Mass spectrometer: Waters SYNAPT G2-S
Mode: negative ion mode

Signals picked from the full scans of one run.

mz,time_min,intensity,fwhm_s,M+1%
788.756,9.92,3.4e2,28,-
223.841,9.92,3.0e2,48,-
334.919,9.92,2.9e2,23,-
238.815,9.92,2.7e2,60,-
738.756,9.92,2.6e2,45,-
328.811,9.92,2.2e2,28,-
652.785,10.00,7.2e2,12,-
782.741,10.00,4.5e2,73,31
433.189,10.00,4.4e2,76,41
714.752,10.00,4.3e2,56,-
808.827,10.00,4.2e2,52,-
824.794,10.00,4.2e2,45,-
406.851,10.00,3.6e2,25,-
118.933,10.00,3.5e2,80,-
662.735,10.00,3.2e2,23,-
142.927,10.00,3.1e2,119,-
766.772,10.00,2.5e2,32,-
754.724,10.00,2.0e2,37,-
605.874,10.00,1.9e2,60,-
342.872,10.06,1.2e3,76,-
101.934,10.06,9.5e2,128,-
128.929,10.06,8.7e2,192,-
358.845,10.06,7.3e2,80,-
374.817,10.06,3.8e2,15,-
746.701,10.06,2.9e2,43,-
664.823,10.06,2.6e2,72,-
756.732,10.06,1.9e2,33,-
280.988,10.06,1.7e2,28,-
239.835,10.11,3.7e2,45,-
323.105,10.11,2.5e2,28,-
364.877,10.11,1.9e2,25,-
333.134,10.19,1.6e3,23,-
141.924,10.19,4.5e2,64,-
183.014,10.19,3.9e2,41,-
312.835,10.19,3.8e2,80,-
516.823,10.19,3.0e2,69,-
338.866,10.19,2.9e2,51,-
433.184,10.19,2.4e2,40,-
243.031,10.19,1.8e2,25,-
201.859,10.25,3.8e2,65,-
538.882,10.25,3.3e2,56,-
348.883,10.25,3.2e2,77,-
408.851,10.25,2.5e2,28,-
644.757,10.25,1.8e2,28,-
369.173,10.33,8.2e2,21,-
102.932,10.33,5.5e2,116,-
764.761,10.33,4.5e2,36,-
668.765,10.33,3.3e2,12,-
516.811,10.33,3.3e2,44,-
820.717,10.33,2.9e2,36,-
553.066,10.33,1.8e2,28,-
720.698,10.33,1.4e2,28,-
542.825,10.39,5.7e2,69,-
135.895,10.39,4.6e2,80,-
689.832,10.39,3.4e2,28,-
191.020,10.39,2.6e2,48,-
606.868,10.39,2.6e2,124,-
296.871,10.39,2.6e2,105,-
298.887,10.39,2.5e2,56,-
758.813,10.39,2.2e2,36,-
386.936,10.39,2.2e2,69,-
730.813,10.47,6.0e2,28,-
510.794,10.47,4.1e2,53,-
600.776,10.47,3.3e2,56,-
832.744,10.47,2.9e2,43,-
584.792,10.47,2.6e2,40,-
586.807,10.47,2.5e2,35,-
202.881,10.47,1.5e2,25,-
212.910,10.52,6.0e2,89,-
145.924,10.52,5.5e2,92,-
280.899,10.52,5.1e2,68,-
134.061,10.52,4.5e2,25,-
746.785,10.52,4.5e2,104,-
406.855,10.52,4.2e2,64,-
848.716,10.52,3.4e2,23,-
365.138,10.52,3.3e2,53,-
311.165,10.52,3.0e2,36,-
230.900,10.52,2.7e2,51,-
132.901,10.52,2.7e2,60,-
838.694,10.52,2.3e2,51,-
333.924,10.52,1.9e2,20,-
836.757,10.52,1.6e2,28,-
652.775,10.52,1.4e2,36,-
526.853,10.58,7.0e2,116,-
128.960,10.58,4.6e2,69,-
187.097,10.58,3.7e2,169,-
628.791,10.58,2.7e2,53,-
401.915,10.58,2.2e2,44,-
350.890,10.58,2.0e2,43,-
822.754,10.58,1.5e2,25,-
728.719,10.58,1.2e2,31,-
500.835,10.66,6.7e2,36,-
656.880,10.66,4.0e2,49,-
296.888,10.66,2.4e2,51,-
465.304,10.66,2.3e2,109,-
364.858,10.66,2.2e2,71,-
236.961,10.72,4.5e2,64,-
738.750,10.72,3.2e2,53,-
233.973,10.72,2.2e2,53,-
181.976,10.72,2.2e2,40,-
